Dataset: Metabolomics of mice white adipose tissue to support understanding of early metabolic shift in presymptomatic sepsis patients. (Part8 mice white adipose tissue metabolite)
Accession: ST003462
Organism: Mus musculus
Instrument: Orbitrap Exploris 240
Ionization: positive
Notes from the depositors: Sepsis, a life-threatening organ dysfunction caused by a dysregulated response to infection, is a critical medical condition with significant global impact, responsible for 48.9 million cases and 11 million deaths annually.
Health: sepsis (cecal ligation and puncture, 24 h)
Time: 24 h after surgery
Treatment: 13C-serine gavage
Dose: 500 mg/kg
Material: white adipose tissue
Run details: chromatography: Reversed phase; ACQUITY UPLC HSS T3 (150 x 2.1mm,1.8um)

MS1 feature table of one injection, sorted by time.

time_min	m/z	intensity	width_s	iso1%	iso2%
1.03	378.858	9.1e4	3	-	-
1.03	114.988	8.9e4	3	-	-
1.03	121.016	8.8e4	3	-	-
1.03	125.953	8.8e4	3	-	-
1.03	247.916	8.2e4	3	-	-
1.03	360.848	6.5e4	3	-	-
1.06	115.037	1.2e5	6	-	-
1.06	133.097	6.4e4	3	-	-
1.06	236.072	6.0e4	5	-	-
1.07	261.037	1.9e5	6	-	-
1.07	220.935	1.7e5	3	-	-
1.07	113.084	1.6e5	3	-	-
1.07	96.064	1.0e5	3	-	-
1.08	147.113	6.0e5	5	-	-
1.08	191.077	4.8e5	2	-	-
1.08	169.095	4.2e5	4	-	-
1.08	236.907	3.1e5	3	-	-
1.08	320.868	2.8e5	3	-	-
1.08	134.069	2.7e5	3	-	-
1.08	288.922	2.5e5	3	-	-
1.08	83.060	2.3e5	6	-	-
1.08	298.187	2.3e5	3	-	-
1.08	338.031	1.1e5	5	-	-
1.08	168.919	9.9e4	3	-	-
1.08	360.012	8.5e4	3	-	-
1.08	253.910	7.2e4	3	-	-
1.09	283.019	3.3e5	5	10	-
1.09	316.879	2.9e5	2	-	-
1.09	207.051	2.7e5	3	-	-
1.09	305.001	2.2e5	3	-	-
1.09	156.042	1.8e5	3	-	-
1.09	84.911	1.4e5	3	-	-
1.09	140.068	1.1e5	3	-	-
1.09	368.893	7.4e4	4	-	-
1.09	320.975	7.4e4	3	-	-
1.09	298.993	6.4e4	3	-	-
1.11	82.945	6.9e5	2	-	-
1.11	120.966	4.1e5	3	-	-
1.11	164.008	2.6e5	3	-	-
1.11	297.034	7.8e4	3	-	-
